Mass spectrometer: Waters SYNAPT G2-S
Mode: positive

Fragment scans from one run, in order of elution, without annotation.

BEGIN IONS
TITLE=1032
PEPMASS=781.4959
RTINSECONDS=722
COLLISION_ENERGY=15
460.2726 24
461.8977 26
470.2918 35
533.7098 24
542.9387 32
544.0839 29
592.9666 24
598.4731 21
613.1459 36
613.3769 43
660.0791 35
689.2444 29
700.4184 28
706.4567 24
709.4391 49
711.9565 23
731.9288 22
734.2971 24
740.1259 30
751.4872 20
754.5220 22
754.7278 25
760.7926 28
764.4664 44
767.5000 21
769.6818 27
770.2990 26
771.2358 23
772.3214 23
772.8310 21
773.6899 21
774.2042 32
779.8358 31
781.4886 100
END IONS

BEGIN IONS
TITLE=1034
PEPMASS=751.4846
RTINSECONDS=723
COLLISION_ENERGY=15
133.0866 49
353.2040 35
397.2370 33
445.2745 35
464.2516 39
488.0341 34
490.3531 38
548.3402 33
564.0083 33
600.5807 39
615.3668 57
646.0529 63
648.2999 38
650.4100 35
658.2020 54
663.0741 44
665.9101 100
676.4006 43
695.0992 84
697.3482 55
698.4363 57
707.1535 41
707.3385 37
716.9512 37
722.4389 37
723.3029 46
726.9718 39
734.1027 63
737.4745 72
738.7239 43
739.2365 40
740.6306 61
746.6017 35
747.6569 75
749.5764 42
749.7917 37
END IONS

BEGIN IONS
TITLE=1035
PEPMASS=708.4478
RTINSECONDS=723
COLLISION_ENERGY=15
89.0599 58
363.8649 28
452.2656 28
455.9494 31
514.9771 37
526.5771 30
548.3446 34
566.6847 28
588.2773 30
600.5363 32
603.3846 30
622.3405 34
641.4256 28
642.0734 31
643.6677 29
649.8265 30
651.4055 69
659.0023 30
661.6193 46
669.1442 31
672.5777 63
675.4471 42
677.7707 33
684.0170 34
685.1097 35
687.2734 39
690.0722 40
696.9434 49
698.7280 38
698.9370 30
699.2827 70
705.8434 32
706.4156 32
706.9341 31
708.4373 39
708.4548 100
END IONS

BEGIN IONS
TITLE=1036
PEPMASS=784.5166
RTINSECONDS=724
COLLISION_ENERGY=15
376.7370 57
446.2707 57
490.1630 64
576.3818 38
576.9598 49
597.0312 44
614.8784 56
636.3910 100
638.3918 62
648.2523 45
665.4152 42
665.6304 40
669.7619 58
684.7668 46
702.9252 41
707.8453 38
709.4399 58
725.3555 46
727.4647 40
739.4845 51
744.5883 40
753.0428 39
757.8038 47
767.2281 42
771.8170 64
772.5018 40
775.7129 75
END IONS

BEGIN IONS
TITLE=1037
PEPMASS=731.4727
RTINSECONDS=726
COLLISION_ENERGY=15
133.0856 85
215.1434 74
283.1788 56
380.2359 61
464.2666 76
480.6838 58
487.2932 55
508.3180 57
558.6544 100
560.7289 57
565.3577 78
591.3699 72
592.3822 58
597.3998 60
602.5394 56
615.8939 66
616.3685 65
632.3792 76
643.2993 61
670.4411 85
685.4370 68
696.3099 62
704.6236 91
710.4391 93
711.4434 57
715.8386 92
718.9542 66
719.8618 60
720.0614 72
END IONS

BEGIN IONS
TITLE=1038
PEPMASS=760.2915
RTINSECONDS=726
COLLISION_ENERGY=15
89.0600 61
184.0759 63
185.0764 64
345.7094 42
423.9196 94
457.8977 100
489.2976 39
493.4926 47
497.8014 45
519.3094 40
529.1534 58
583.8887 80
597.6208 40
633.0558 40
662.4017 77
666.3903 55
672.8880 50
683.6660 42
686.9194 51
689.4069 49
695.4113 48
698.7891 65
717.2439 40
726.8719 40
727.0639 83
733.6355 61
736.0585 50
739.9373 79
744.0051 47
749.4829 53
749.6964 58
751.4881 47
753.0345 45
754.1420 49
756.3954 45
760.2896 89
END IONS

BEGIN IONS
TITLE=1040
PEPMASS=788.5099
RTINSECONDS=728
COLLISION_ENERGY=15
431.8826 43
529.7726 41
533.3212 40
548.6763 43
580.8771 38
600.3754 33
632.6599 51
663.4197 45
694.7075 52
709.4337 40
710.4419 36
715.9704 71
746.7011 71
750.2499 32
752.9521 37
756.0695 41
760.1274 45
765.9018 36
767.8922 69
769.0345 45
775.3134 45
776.0333 46
779.9358 45
781.5925 100
786.4006 56
788.5003 75
END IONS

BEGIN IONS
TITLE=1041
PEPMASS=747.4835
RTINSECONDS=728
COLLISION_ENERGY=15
239.8044 93
324.9271 69
405.9281 63
459.2814 57
460.2886 71
462.3326 66
475.2922 57
503.9878 71
533.4819 69
560.3344 59
564.0195 57
587.6965 64
590.3599 62
593.3500 75
607.3844 62
609.8813 63
620.0582 97
637.9209 59
658.4064 58
664.1741 71
675.4177 72
697.0395 71
698.2248 65
709.2095 56
713.3454 71
719.8839 86
730.4594 57
732.6634 62
735.5161 62
736.2690 61
740.6104 58
745.9793 100
747.4845 66
END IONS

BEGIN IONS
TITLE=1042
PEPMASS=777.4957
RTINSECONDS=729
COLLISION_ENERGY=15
89.0610 100
396.2198 32
455.9355 32
459.7921 36
504.0105 40
552.0431 47
555.4199 31
568.6895 34
581.9980 32
587.3602 40
587.3802 54
605.3807 37
618.2583 56
619.5795 48
625.7311 32
658.8983 36
665.4172 42
668.9311 41
676.4207 44
678.2477 79
686.9297 33
689.4236 40
712.6335 43
719.6990 35
733.7497 38
741.1161 47
742.1871 43
744.6827 43
746.6188 49
746.6969 37
747.9618 36
749.6840 34
756.9846 34
759.1087 42
759.9751 35
767.8696 32
END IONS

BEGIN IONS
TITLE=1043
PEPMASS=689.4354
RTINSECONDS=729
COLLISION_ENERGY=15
101.0975 35
117.0930 39
274.1762 37
431.2682 41
494.9762 58
504.1104 42
513.9777 57
515.7101 53
520.2949 42
524.6578 54
536.9661 78
550.7519 54
554.4830 58
558.3317 35
563.3391 41
568.8561 62
593.0370 56
595.1490 34
624.7314 35
627.7195 47
637.3895 36
644.3871 44
644.9009 44
649.3987 43
651.2957 35
651.7975 40
655.7412 53
658.0005 36
662.8036 34
665.7413 56
673.2252 58
673.4041 40
674.9213 42
675.6918 49
677.2643 41
689.4346 100
END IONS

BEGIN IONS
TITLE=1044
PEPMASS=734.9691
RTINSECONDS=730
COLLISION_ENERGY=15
89.0608 57
215.1424 45
366.9305 100
425.0025 49
430.5187 45
435.5103 53
440.5050 45
466.2876 40
515.0637 59
519.0626 70
529.8110 46
544.3413 48
544.8383 45
573.6744 52
577.6840 44
585.1008 43
592.8715 41
595.3214 47
605.7999 76
606.3713 63
619.3934 43
634.7919 55
658.1464 72
659.7959 60
664.0546 42
690.4306 40
705.9984 51
711.6888 46
712.2075 50
712.2729 66
713.3521 47
714.0984 79
729.4479 41
733.3002 51
733.4635 52
END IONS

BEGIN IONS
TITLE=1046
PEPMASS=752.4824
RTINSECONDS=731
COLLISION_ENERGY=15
125.8604 26
480.2584 21
505.3037 42
559.5328 22
577.7014 24
648.9009 21
649.1982 21
656.2330 27
674.3915 32
682.6207 21
690.8395 22
692.2662 27
692.4298 29
699.8036 27
702.0986 23
703.4467 26
705.8292 24
712.1923 32
712.6427 30
723.0778 84
727.7347 32
728.4387 31
735.8036 25
736.2568 22
740.2650 33
741.0909 56
743.4856 28
743.8958 53
745.4872 21
746.4627 21
747.9080 25
750.4615 38
750.7335 26
750.7997 25
752.4858 100
END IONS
